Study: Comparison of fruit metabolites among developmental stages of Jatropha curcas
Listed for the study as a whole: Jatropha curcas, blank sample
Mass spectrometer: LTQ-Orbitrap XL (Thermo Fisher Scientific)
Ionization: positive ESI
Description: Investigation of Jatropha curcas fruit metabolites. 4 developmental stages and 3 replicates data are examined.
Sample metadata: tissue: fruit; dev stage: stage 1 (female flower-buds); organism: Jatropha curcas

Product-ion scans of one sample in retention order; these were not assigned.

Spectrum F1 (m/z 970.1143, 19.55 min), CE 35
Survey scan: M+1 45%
dominant, over 70% | 784.001
minor, 10 to 30% | 782.980

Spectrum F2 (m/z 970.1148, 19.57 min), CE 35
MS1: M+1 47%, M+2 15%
dominant, over 70% | 782.967

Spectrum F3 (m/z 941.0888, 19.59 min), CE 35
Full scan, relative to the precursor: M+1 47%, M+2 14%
dominant, over 70% | 303.053,476.992
major, 30 to 70% | 458.959,621.033
minor, 10 to 30% | 277.096,429.091,431.044,449.117,477.962,602.969,622.097
trace, up to 10% | 275.148,278.039,284.978,301.148,304.132,321.141,329.142,341.022,365.224,403.073,410.976,419.156,433.035,447.119,450.241,460.081,467.077,494.892,557.027,575.156,584.976,586.068,604.068,639.037,922.890

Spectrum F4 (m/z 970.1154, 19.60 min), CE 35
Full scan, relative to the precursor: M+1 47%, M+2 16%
dominant, over 70% | 782.951

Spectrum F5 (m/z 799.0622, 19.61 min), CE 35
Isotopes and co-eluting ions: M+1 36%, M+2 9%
dominant, over 70% | 337.007
minor, 10 to 30% | 318.985,762.952,780.906
trace, up to 10% | 235.141,245.130,247.127,273.082,274.999,301.106,445.064,463.045,735.057,737.077,744.997

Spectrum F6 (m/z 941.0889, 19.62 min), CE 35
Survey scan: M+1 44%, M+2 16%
dominant, over 70% | 303.063,477.039
major, 30 to 70% | 277.078,621.018
minor, 10 to 30% | 429.014,431.113,449.010,459.030,478.064,602.963
trace, up to 10% | 275.060,278.149,285.080,304.085,321.101,327.024,329.092,347.107,365.199,375.151,403.123,419.117,430.056,447.085,460.023,467.101,494.915,538.939,556.971,566.898,575.141,584.974,604.075,622.087,922.769,923.860

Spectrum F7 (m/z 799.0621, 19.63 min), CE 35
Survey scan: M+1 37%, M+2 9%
dominant, over 70% | 337.025
minor, 10 to 30% | 319.001,338.073,762.858,780.915
trace, up to 10% | 235.125,245.125,247.080,273.015,275.051,291.036,301.128,320.073,444.962,463.039,744.873,763.931,781.988

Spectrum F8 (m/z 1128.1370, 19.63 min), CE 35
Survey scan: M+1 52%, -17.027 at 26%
dominant, over 70% | 940.935
minor, 10 to 30% | 940.334,941.933

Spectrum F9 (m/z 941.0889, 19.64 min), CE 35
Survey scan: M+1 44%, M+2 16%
dominant, over 70% | 302.999,477.059
major, 30 to 70% | 277.008,478.060,621.006
minor, 10 to 30% | 304.104,429.049,459.053,602.997,604.083,622.108
trace, up to 10% | 275.055,278.154,285.146,329.051,364.989,403.048,410.909,430.081,430.997,432.056,447.051,448.457,449.147,450.058,459.979,467.063,494.912,495.961,557.159,574.925,576.140,585.069,586.128,922.875,923.903

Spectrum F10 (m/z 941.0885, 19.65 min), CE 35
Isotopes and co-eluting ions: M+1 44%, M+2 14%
dominant, over 70% | 303.018,476.973,621.022
major, 30 to 70% | 459.084
minor, 10 to 30% | 277.007,429.104,478.096,602.975,622.033
trace, up to 10% | 275.063,278.034,285.063,301.104,304.061,320.998,329.077,365.020,403.034,411.054,415.022,419.180,430.328,431.077,447.123,449.029,460.155,466.965,494.948,557.106,567.082,575.145,584.993,604.005,638.986,922.934,923.862

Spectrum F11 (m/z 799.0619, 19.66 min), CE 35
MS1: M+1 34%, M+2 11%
dominant, over 70% | 337.005
minor, 10 to 30% | 319.060,338.068,762.887,780.901
trace, up to 10% | 235.115,245.009,247.040,273.039,275.094,301.020,445.006,462.958,745.019,763.957,781.994

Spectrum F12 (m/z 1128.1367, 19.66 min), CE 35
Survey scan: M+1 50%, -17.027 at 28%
dominant, over 70% | 940.965
minor, 10 to 30% | 941.954
trace, up to 10% | 957.854

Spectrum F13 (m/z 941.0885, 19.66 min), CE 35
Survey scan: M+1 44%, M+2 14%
dominant, over 70% | 303.025,477.031
major, 30 to 70% | 277.055,621.029
minor, 10 to 30% | 304.153,428.994,431.124,449.081,458.988,478.038,602.952,622.078
trace, up to 10% | 273.073,275.190,278.154,285.141,301.179,321.082,328.980,365.097,383.081,403.075,418.975,430.040,446.989,450.165,460.114,467.009,494.902,556.915,575.080,585.077,586.113,604.036,923.040,923.992

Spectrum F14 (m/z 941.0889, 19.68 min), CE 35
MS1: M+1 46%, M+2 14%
dominant, over 70% | 303.028,477.017,621.034
major, 30 to 70% | 277.010
minor, 10 to 30% | 428.988,431.115,449.169,458.986,478.157,494.855,603.009,622.067
trace, up to 10% | 275.153,278.101,301.182,304.130,321.150,329.130,347.148,365.187,393.004,403.051,411.063,415.091,419.102,420.898,430.157,447.145,460.025,466.997,495.795,557.046,575.167,585.016,603.929,922.823

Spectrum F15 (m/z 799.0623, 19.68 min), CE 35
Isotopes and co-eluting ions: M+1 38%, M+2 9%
dominant, over 70% | 337.037
minor, 10 to 30% | 319.069,338.152,762.877,780.930
trace, up to 10% | 234.982,245.035,247.080,273.089,275.121,301.068,320.082,444.988,463.026,744.931,763.939,782.058

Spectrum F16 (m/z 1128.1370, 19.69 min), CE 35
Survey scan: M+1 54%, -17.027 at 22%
dominant, over 70% | 940.958
minor, 10 to 30% | 941.943
trace, up to 10% | 957.784

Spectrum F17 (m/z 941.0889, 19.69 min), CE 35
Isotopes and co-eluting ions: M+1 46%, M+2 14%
dominant, over 70% | 303.083,477.027
major, 30 to 70% | 277.043,478.048,621.075
minor, 10 to 30% | 304.115,429.027,449.044,458.989,602.992,622.128
trace, up to 10% | 275.064,278.191,285.010,300.962,321.049,329.080,347.226,383.107,402.941,419.217,430.169,431.066,431.994,446.924,450.081,460.136,467.100,494.896,539.143,557.013,575.098,585.048,586.016,604.094,922.860

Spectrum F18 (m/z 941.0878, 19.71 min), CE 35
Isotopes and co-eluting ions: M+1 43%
dominant, over 70% | 303.031,476.952
major, 30 to 70% | 277.127,621.078
minor, 10 to 30% | 429.020,449.003,459.033,478.045,585.083,602.987,622.153
trace, up to 10% | 275.175,278.145,285.058,301.123,304.168,320.955,326.947,337.214,347.169,365.117,402.900,419.250,430.511,431.209,433.154,447.056,460.113,467.132,494.887,557.011,575.039,604.009,638.986,922.810,923.898

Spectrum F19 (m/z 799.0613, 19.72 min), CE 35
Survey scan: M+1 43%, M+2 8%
dominant, over 70% | 337.045
minor, 10 to 30% | 319.117,338.056,762.889,780.965
trace, up to 10% | 235.121,245.104,247.065,263.121,273.107,275.125,291.001,301.051,320.113,444.929,463.045,734.837,744.950,753.074,763.941,782.010

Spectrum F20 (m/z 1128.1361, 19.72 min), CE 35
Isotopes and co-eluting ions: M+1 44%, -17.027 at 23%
dominant, over 70% | 940.946
minor, 10 to 30% | 941.915
trace, up to 10% | 957.981

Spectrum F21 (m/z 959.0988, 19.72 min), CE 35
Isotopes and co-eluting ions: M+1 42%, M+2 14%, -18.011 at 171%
dominant, over 70% | 476.983
major, 30 to 70% | 459.108
minor, 10 to 30% | 275.130,303.084,321.094,338.983,431.078,449.159,585.017,603.062,620.932,922.861,941.054
trace, up to 10% | 277.058,285.078,301.118,311.113,317.170,329.013,347.197,355.019,385.035,401.067,403.052,410.979,414.910,429.075,446.889,465.048,466.873,495.013,557.130,567.116,575.104,912.970,940.452

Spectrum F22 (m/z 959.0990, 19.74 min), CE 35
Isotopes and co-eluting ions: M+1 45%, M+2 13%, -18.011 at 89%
dominant, over 70% | 477.003
major, 30 to 70% | 459.015,940.925
minor, 10 to 30% | 275.098,303.066,320.972,339.136,431.041,448.980,478.162,494.914,585.035,602.979,620.973,922.861,942.051
trace, up to 10% | 276.208,277.167,329.213,347.105,401.143,403.005,410.996,421.031,428.885,447.094,459.993,465.001,467.043,556.827,566.970,575.043,604.072,639.024,904.904,923.888

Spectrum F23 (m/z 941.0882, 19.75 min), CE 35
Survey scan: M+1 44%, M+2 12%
dominant, over 70% | 303.056,477.017
major, 30 to 70% | 277.091,458.991,621.066
minor, 10 to 30% | 429.003,431.174,449.026,478.030,494.867,602.915,621.988
trace, up to 10% | 275.240,285.107,301.122,303.998,329.147,337.179,355.037,382.990,403.006,411.094,430.266,433.097,447.076,460.081,467.108,557.060,567.004,575.161,585.087,585.945,604.063,638.892,922.735,923.926

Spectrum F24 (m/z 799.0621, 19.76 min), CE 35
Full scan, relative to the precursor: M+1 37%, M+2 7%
dominant, over 70% | 337.011
minor, 10 to 30% | 319.024,762.876,780.953
trace, up to 10% | 235.041,245.115,247.123,273.153,275.016,291.034,300.932,444.941,463.084,744.930

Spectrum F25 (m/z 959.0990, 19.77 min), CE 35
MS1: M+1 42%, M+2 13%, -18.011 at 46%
dominant, over 70% | 476.975
major, 30 to 70% | 458.995,603.010,940.961
minor, 10 to 30% | 275.029,303.104,320.941,338.974,429.080,431.142,448.937,460.095,478.123,494.821,585.037,621.048,922.832
trace, up to 10% | 277.065,293.162,347.125,385.132,403.067,421.115,430.463,447.028,465.169,466.491,467.229,557.042,575.173,585.995,604.123,904.922,912.918,923.773,941.929

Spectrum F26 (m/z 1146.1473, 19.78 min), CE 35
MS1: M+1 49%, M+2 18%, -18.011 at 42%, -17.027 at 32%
dominant, over 70% | 958.935
minor, 10 to 30% | 959.980
trace, up to 10% | 975.893

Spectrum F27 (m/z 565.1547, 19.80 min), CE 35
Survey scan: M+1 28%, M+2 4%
dominant, over 70% | 547.029
major, 30 to 70% | 529.120
minor, 10 to 30% | 427.157,499.096,511.101,548.039
trace, up to 10% | 409.106,428.131,445.106,457.113,469.136,481.133,500.147,512.090,530.189

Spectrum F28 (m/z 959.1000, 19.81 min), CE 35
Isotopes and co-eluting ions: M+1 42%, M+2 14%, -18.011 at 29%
dominant, over 70% | 476.935
major, 30 to 70% | 458.981,603.031,940.979
minor, 10 to 30% | 275.160,303.064,339.055,431.086,448.999,477.942,494.861,575.032,585.029,621.013,922.770
trace, up to 10% | 272.981,277.163,311.215,317.160,321.031,329.125,347.091,403.200,428.974,446.918,460.090,465.153,466.165,467.074,557.124,585.961,604.075,622.045,923.896,940.367,942.097

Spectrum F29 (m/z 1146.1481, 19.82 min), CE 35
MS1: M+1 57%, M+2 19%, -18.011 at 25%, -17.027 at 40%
dominant, over 70% | 958.941

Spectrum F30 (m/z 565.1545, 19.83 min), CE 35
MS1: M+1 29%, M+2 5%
dominant, over 70% | 547.054
major, 30 to 70% | 529.106
minor, 10 to 30% | 427.111,499.028,511.087,548.076
trace, up to 10% | 409.125,428.189,445.063,457.100,469.074,475.124,481.057,500.198,512.067,530.161

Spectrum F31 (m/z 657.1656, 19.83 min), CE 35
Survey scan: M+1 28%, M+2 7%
dominant, over 70% | 494.995
minor, 10 to 30% | 333.134

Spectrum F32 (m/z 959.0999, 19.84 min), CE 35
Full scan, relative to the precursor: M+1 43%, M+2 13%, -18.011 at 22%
dominant, over 70% | 476.968
major, 30 to 70% | 459.030,602.970,940.931
minor, 10 to 30% | 275.058,303.042,321.043,339.043,431.031,449.001,477.983,494.910,585.091,621.011,922.876
trace, up to 10% | 297.230,304.155,340.144,347.174,355.051,401.001,403.077,410.896,421.099,429.115,447.110,450.126,460.072,465.168,466.978,557.000,567.032,575.076,585.923,604.131,941.952

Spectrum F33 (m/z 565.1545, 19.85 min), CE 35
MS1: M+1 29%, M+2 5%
dominant, over 70% | 548.080
major, 30 to 70% | 530.058
minor, 10 to 30% | 428.135,500.019,512.071
trace, up to 10% | 409.967,427.321,446.141,458.056,470.218,482.113

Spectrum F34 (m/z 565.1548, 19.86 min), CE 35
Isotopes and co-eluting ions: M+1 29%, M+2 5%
dominant, over 70% | 547.057
major, 30 to 70% | 529.065
minor, 10 to 30% | 427.084,499.102,511.127,548.065
trace, up to 10% | 409.172,428.180,445.096,457.041,469.230,481.146,500.168,512.097,530.058

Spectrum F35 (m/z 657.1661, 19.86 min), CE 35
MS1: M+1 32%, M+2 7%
dominant, over 70% | 494.999
minor, 10 to 30% | 333.134

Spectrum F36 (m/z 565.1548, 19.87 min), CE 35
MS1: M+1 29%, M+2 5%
dominant, over 70% | 547.010
minor, 10 to 30% | 427.085,499.081,511.020,529.039,548.102
trace, up to 10% | 428.119,445.019,457.110,469.123,481.074,500.130,512.083,530.113,549.199

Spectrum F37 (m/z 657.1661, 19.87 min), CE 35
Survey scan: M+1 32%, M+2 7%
dominant, over 70% | 495.006
minor, 10 to 30% | 333.120,496.130
trace, up to 10% | 334.137

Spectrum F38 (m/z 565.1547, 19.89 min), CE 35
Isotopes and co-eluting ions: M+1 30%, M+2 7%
dominant, over 70% | 547.011
major, 30 to 70% | 529.024
minor, 10 to 30% | 427.094,499.035,511.134,548.070
trace, up to 10% | 409.211,428.119,445.091,457.106,469.126,481.099,500.118,512.225,530.092

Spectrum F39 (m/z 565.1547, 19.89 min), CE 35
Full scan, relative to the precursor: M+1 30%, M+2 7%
dominant, over 70% | 547.035
minor, 10 to 30% | 427.073,499.060,511.077,529.021,548.110
trace, up to 10% | 428.136,445.045,457.082,469.122,481.082,500.087,512.138,530.054,549.220

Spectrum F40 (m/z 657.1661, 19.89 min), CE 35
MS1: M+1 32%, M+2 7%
dominant, over 70% | 495.024
minor, 10 to 30% | 333.114
